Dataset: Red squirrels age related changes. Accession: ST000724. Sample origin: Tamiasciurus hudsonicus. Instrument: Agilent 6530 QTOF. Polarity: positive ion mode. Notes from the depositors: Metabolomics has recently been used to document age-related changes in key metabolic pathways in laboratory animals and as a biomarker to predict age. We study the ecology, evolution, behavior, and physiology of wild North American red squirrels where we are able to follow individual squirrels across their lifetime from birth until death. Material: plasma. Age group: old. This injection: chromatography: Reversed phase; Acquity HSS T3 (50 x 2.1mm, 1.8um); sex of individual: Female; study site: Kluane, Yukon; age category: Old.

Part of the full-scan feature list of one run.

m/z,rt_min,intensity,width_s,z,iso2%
419.763,23.34,5.3e3,7,2,-
828.054,23.35,4.1e3,4,-,-
837.048,23.36,1.0e4,8,-,-
606.446,23.36,6.8e3,3,1,-
321.279,23.36,5.0e3,4,1,-
836.044,23.38,1.6e4,7,-,-
367.141,23.38,1.1e4,7,-,-
855.548,23.38,6.9e3,2,2,-
449.264,23.38,5.0e3,13,-,-
845.587,23.39,1.3e4,11,-,-
834.552,23.39,7.6e3,5,-,-
756.520,23.39,7.3e3,4,1,-
845.033,23.39,6.8e3,6,-,-
435.752,23.39,6.4e3,9,-,-
792.562,23.39,5.4e3,5,-,-
835.547,23.41,1.8e4,6,-,-
814.034,23.41,8.8e3,6,-,-
436.755,23.41,5.7e3,10,2,-
777.581,23.41,4.7e3,4,-,-
351.147,23.41,4.3e3,10,-,-
716.489,23.41,4.0e3,8,1,-
405.751,23.42,1.5e4,5,2,-
805.587,23.43,6.5e3,5,-,-
827.040,23.43,5.6e3,13,-,-
788.574,23.44,1.5e4,11,1,-
770.559,23.44,5.3e3,2,-,-
811.565,23.44,5.0e3,17,-,-
650.474,23.44,4.0e3,4,-,-
849.049,23.45,5.3e3,12,-,-
909.633,23.45,4.2e3,4,-,-
440.772,23.46,1.4e4,4,1,20
669.471,23.46,1.3e4,4,1,-
441.285,23.46,1.0e4,2,-,-
449.763,23.46,6.3e3,12,2,-
861.583,23.46,5.7e3,14,-,-
851.571,23.46,5.1e3,13,-,-
855.574,23.46,6.6e3,13,-,-
439.763,23.46,6.3e3,5,2,-
847.577,23.47,9.7e3,6,-,-
401.342,23.47,5.5e3,6,-,-
829.575,23.47,5.5e3,6,-,-
901.723,23.47,5.3e3,4,-,-
807.552,23.47,4.6e3,5,-,-
783.554,23.47,4.4e3,4,-,-
760.568,23.47,4.3e3,6,1,-
423.326,23.48,8.0e3,2,1,-
442.290,23.48,4.3e3,8,-,-
418.759,23.49,1.6e4,6,-,-
441.292,23.49,8.6e3,2,-,-
812.564,23.49,6.5e3,6,-,-
435.759,23.49,4.8e3,4,-,-
906.558,23.49,4.4e3,19,-,-
297.279,23.50,1.6e4,3,1,-
430.772,23.50,1.3e4,5,2,-
594.450,23.50,7.2e3,4,1,-
833.591,23.50,6.4e3,7,-,-
768.552,23.50,5.5e3,11,1,84
168.117,23.50,4.1e3,4,-,-
733.543,23.50,3.9e3,3,1,-
671.569,23.51,7.0e3,5,1,-
436.756,23.51,4.8e3,5,2,-
943.528,23.51,4.4e3,13,1,-
415.357,23.51,3.9e3,4,-,-
850.051,23.51,3.8e3,29,-,-
689.513,23.51,3.8e3,4,-,-
399.326,23.51,8.8e3,3,-,-
869.590,23.51,6.0e3,14,-,-
541.354,23.51,5.1e3,3,1,-
806.546,23.52,1.0e4,5,-,-
645.485,23.52,4.9e3,2,1,70
828.042,23.52,4.0e3,12,-,-
808.554,23.53,2.0e4,9,1,-
847.592,23.53,7.8e3,3,-,-
830.587,23.54,2.6e4,10,1,-
852.572,23.54,1.5e4,11,1,-
412.760,23.54,4.1e3,4,-,-
717.552,23.55,6.1e3,5,-,-
758.556,23.56,6.4e3,10,1,-
463.377,23.56,5.2e3,6,1,-
671.541,23.56,4.9e3,3,-,-
673.504,23.56,9.2e3,14,1,-
645.472,23.56,5.8e3,6,1,-
429.763,23.56,4.2e3,13,-,-
608.466,23.57,4.2e3,3,1,-
892.575,23.57,4.1e3,15,1,-
392.796,23.58,5.9e3,6,2,-
830.057,23.58,5.6e3,6,1,53
833.574,23.58,5.0e3,7,-,-
886.561,23.58,4.1e3,7,1,-
842.054,23.58,3.8e3,18,-,-
421.768,23.59,1.0e4,5,2,-
897.527,23.59,6.0e3,5,1,-
412.764,23.59,3.8e3,11,2,-
822.065,23.60,7.7e3,4,-,-
829.049,23.61,5.9e3,7,-,-
742.535,23.61,4.3e3,5,1,-
427.763,23.62,2.2e4,5,2,-
367.142,23.62,5.0e3,4,-,-
430.767,23.63,4.7e3,7,-,-
835.570,23.63,4.7e3,25,-,-
